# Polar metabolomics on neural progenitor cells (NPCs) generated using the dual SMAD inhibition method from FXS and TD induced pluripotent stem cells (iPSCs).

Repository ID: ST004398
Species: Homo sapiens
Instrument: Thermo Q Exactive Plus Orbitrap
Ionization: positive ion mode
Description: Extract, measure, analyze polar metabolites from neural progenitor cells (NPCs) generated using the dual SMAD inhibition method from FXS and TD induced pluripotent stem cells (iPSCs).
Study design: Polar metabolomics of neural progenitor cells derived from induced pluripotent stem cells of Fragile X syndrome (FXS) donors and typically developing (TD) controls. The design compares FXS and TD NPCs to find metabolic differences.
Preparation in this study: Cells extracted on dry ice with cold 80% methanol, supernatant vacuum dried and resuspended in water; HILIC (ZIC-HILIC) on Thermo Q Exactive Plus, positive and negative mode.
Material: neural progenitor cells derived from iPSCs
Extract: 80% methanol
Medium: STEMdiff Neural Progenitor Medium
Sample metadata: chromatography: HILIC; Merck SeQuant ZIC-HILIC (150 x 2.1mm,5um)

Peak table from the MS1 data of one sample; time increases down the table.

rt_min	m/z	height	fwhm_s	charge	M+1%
2.79	155.107	7.0e4	26	-	-
2.79	133.076	6.9e4	14	-	-
2.81	151.097	4.8e5	20	-	-
2.81	194.118	3.2e5	185	-	-
2.81	83.082	1.7e5	21	-	-
2.81	335.341	1.6e5	20	-	-
2.81	171.186	1.3e5	28	-	-
2.81	281.207	9.9e4	46	-	-
2.81	792.240	8.2e4	18	-	-
2.81	138.091	7.4e4	20	-	-
2.81	160.097	7.1e4	11	-	-
2.81	155.093	6.1e4	18	-	-
2.84	311.164	3.0e5	192	-	-
2.84	231.207	2.5e5	31	-	-
2.84	532.439	2.1e5	115	-	-
2.84	143.082	1.3e5	141	-	-
2.84	168.123	1.2e5	17	-	-
2.84	400.244	7.8e4	20	-	-
2.84	235.080	7.4e4	16	-	-
2.86	91.054	4.5e5	17	-	-
2.86	332.358	1.3e5	16	-	-
2.86	333.355	1.0e5	20	-	-
2.86	206.139	9.6e4	11	-	-
2.86	84.620	9.4e4	18	-	-
2.86	806.915	8.3e4	10	-	-
2.86	297.154	7.6e4	36	-	-
2.86	182.092	6.2e4	11	-	-
2.86	199.176	5.6e4	11	-	-
2.86	213.094	5.3e4	18	-	-
2.88	100.076	3.1e5	263	-	-
2.88	116.107	7.9e4	21	-	-
2.88	175.090	5.5e4	10	-	-
2.91	332.310	3.5e5	31	1	25
2.91	126.055	1.4e5	33	-	-
2.91	168.069	1.3e5	26	-	-
2.91	186.222	1.2e5	168	-	-
2.93	663.453	9.5e4	165	-	-
2.93	156.102	8.7e4	26	-	-
2.93	147.113	8.3e4	24	-	-
2.96	91.054	5.4e5	23	-	-
2.96	398.267	9.4e4	14	-	-
2.96	267.159	7.8e4	16	-	-
2.96	88.048	7.6e4	21	-	-
2.96	149.071	7.1e4	20	-	-
2.96	168.113	5.9e4	11	-	-
2.98	101.071	3.9e5	161	-	-
2.98	299.100	9.9e4	20	-	-
2.98	158.081	9.1e4	24	-	-
2.98	170.092	7.9e4	24	-	-
2.98	286.238	5.2e4	13	-	-
3.00	102.067	1.5e5	169	-	-
3.00	239.128	7.3e4	74	-	-
3.00	285.094	7.0e4	13	-	-
3.00	76.076	6.4e4	7	-	-
3.00	137.107	5.9e4	16	-	-
3.03	528.330	9.3e4	9	-	-
3.03	99.075	7.6e4	20	-	-
3.03	206.067	7.3e4	11	-	-
3.05	403.232	1.9e5	172	-	-
3.05	98.060	1.5e5	175	-	-
3.05	200.237	9.6e4	48	-	-
3.05	123.081	9.3e4	7	-	-
3.05	133.032	9.3e4	27	-	-
3.05	173.165	8.7e4	13	-	-
3.05	811.603	7.2e4	6	-	-
3.05	120.056	6.5e4	11	-	-
3.05	664.457	5.3e4	9	-	-
3.07	269.099	2.6e5	182	-	-
3.07	304.318	2.1e5	27	-	-
3.07	388.342	1.5e5	178	-	-
3.07	142.159	1.0e5	46	-	-
3.07	522.597	9.8e4	138	-	-
3.07	313.176	7.5e4	84	-	-
3.07	280.162	7.3e4	78	-	-
3.07	203.184	6.8e4	21	-	-
3.07	101.116	6.5e4	83	-	-
3.07	163.087	6.1e4	11	-	-
3.10	355.063	4.5e5	14	-	-
3.10	150.058	2.4e5	28	-	-
3.10	174.058	1.7e5	26	-	-
3.10	210.196	1.4e5	80	-	-
3.10	146.063	1.3e5	28	-	-
3.10	761.464	1.0e5	16	-	-
3.10	160.116	8.7e4	73	-	-
3.10	79.463	6.4e4	20	-	-
3.10	754.536	6.3e4	7	-	-
3.10	105.070	5.8e4	11	-	-
3.12	315.272	1.5e5	171	-	-
3.12	383.217	8.8e4	37	-	-
3.12	531.408	7.9e4	98	-	-
3.12	560.471	7.7e4	17	-	-
3.12	708.544	5.3e4	11	-	-
3.15	169.134	4.4e5	41	-	-
3.15	279.093	2.9e5	7	-	-
3.15	302.284	2.8e5	9	-	-
3.15	91.055	2.8e5	24	-	-
3.15	192.138	2.6e5	186	-	-
3.15	305.157	2.2e5	24	-	-
3.15	179.126	2.2e5	60	-	-
3.15	261.131	2.1e5	38	-	-
3.15	166.097	2.0e5	152	-	-
3.15	71.074	1.7e5	14	-	-
3.15	318.279	1.7e5	10	-	-
3.15	212.237	1.5e5	21	-	-
3.15	89.071	1.5e5	117	-	-
3.15	150.066	1.3e5	135	-	-
3.15	388.254	1.2e5	31	-	-
3.15	233.078	1.2e5	31	-	-
3.15	365.157	1.1e5	16	-	-
3.15	261.121	1.1e5	56	-	-
3.15	277.105	1.1e5	23	-	-
3.15	80.050	1.1e5	37	-	-
3.15	349.183	9.9e4	24	-	-
3.15	173.078	9.8e4	6	-	-
3.15	81.018	9.3e4	14	-	-
3.15	432.280	8.9e4	6	-	-
3.15	216.158	8.5e4	87	-	-
3.15	271.319	8.5e4	13	-	-
3.15	127.050	7.9e4	84	-	-
3.15	119.061	7.7e4	26	-	-
3.15	377.229	7.2e4	68	-	-
3.15	146.154	6.8e4	21	-	-
3.15	133.086	6.8e4	10	-	-
3.15	112.095	6.5e4	14	-	-
3.15	132.121	6.4e4	41	-	-
3.15	115.095	6.1e4	6	-	-
3.15	205.086	5.7e4	24	-	-
3.15	154.061	5.5e4	11	-	-
3.15	550.628	5.5e4	13	-	-
3.17	202.180	4.4e5	51	-	-
3.17	330.315	4.4e5	26	1	23
3.17	346.310	2.7e5	11	-	-
3.17	197.165	1.9e5	51	-	-
3.17	544.457	1.3e5	46	-	-
3.17	283.175	1.2e5	26	-	-
3.17	191.093	1.2e5	171	-	-
3.17	104.053	1.1e5	28	-	-
3.17	356.067	7.8e4	11	-	-
3.17	124.052	7.8e4	13	-	-
3.17	173.082	6.6e4	13	-	-
3.17	448.291	4.9e4	14	-	-
3.19	348.326	1.6e5	20	-	-
3.19	163.075	1.6e5	148	-	-
3.19	488.394	8.6e4	112	-	-
3.19	235.119	7.6e4	10	-	-
3.19	198.128	5.9e4	14	-	-
3.19	176.143	5.3e4	21	-	-
3.19	264.196	4.8e4	14	-	-
3.22	284.197	1.4e5	70	-	-
3.22	160.097	9.1e4	39	-	-
3.22	270.103	7.7e4	30	-	-
3.24	314.181	1.6e5	48	-	-
3.24	212.165	6.9e4	50	-	-
3.24	123.075	5.7e4	27	-	-
3.26	153.091	8.0e4	30	-	-
3.29	167.093	4.3e5	21	-	-
3.29	176.164	1.5e5	17	-	-
3.29	142.098	6.7e4	68	-	-
3.29	226.180	6.7e4	49	-	-
3.29	197.128	5.6e4	9	-	-
3.29	220.118	5.0e4	10	-	-
3.29	79.042	4.8e4	13	-	-
3.31	238.180	1.2e5	169	-	-
3.31	152.107	7.0e4	17	-	-
3.31	365.207	5.6e4	29	-	-
3.31	94.046	4.9e4	11	-	-
3.31	286.238	4.7e4	13	-	-
3.34	170.118	3.1e5	30	-	-
3.34	188.128	1.4e5	23	-	-
3.34	206.048	7.1e4	17	-	-
3.34	173.165	5.4e4	11	-	-
3.34	222.149	5.1e4	10	-	-
3.36	142.123	1.5e5	40	-	-
3.36	85.011	5.0e4	11	-	-
3.36	113.060	4.5e4	9	-	-
3.38	250.093	2.3e5	16	-	-
3.38	170.092	1.4e5	34	-	-
3.41	253.128	1.5e5	29	-	-
3.41	148.097	1.0e5	33	-	-
3.41	130.032	7.3e4	17	-	-
3.41	144.077	5.7e4	13	-	-
3.43	124.112	8.4e4	39	-	-
3.43	214.099	6.1e4	38	-	-
3.45	379.238	5.8e5	83	-	-
3.45	193.095	9.1e4	56	-	-
3.45	221.095	7.8e4	26	-	-
3.45	399.236	6.7e4	47	-	-
3.45	200.201	6.5e4	26	-	-
3.45	327.078	6.3e4	21	-	-
3.45	154.086	5.8e4	51	-	-
3.45	392.288	4.6e4	20	-	-
3.48	197.103	5.1e4	14	-	-
3.48	212.085	4.9e4	20	-	-
3.50	102.128	5.8e5	139	-	-
3.50	157.170	5.6e5	31	-	-
3.50	89.108	2.9e5	101	-	-
3.50	87.056	1.9e5	185	-	-
3.50	247.173	1.8e5	27	-	-
3.50	213.160	1.3e5	98	-	-
3.50	149.071	9.0e4	70	-	-
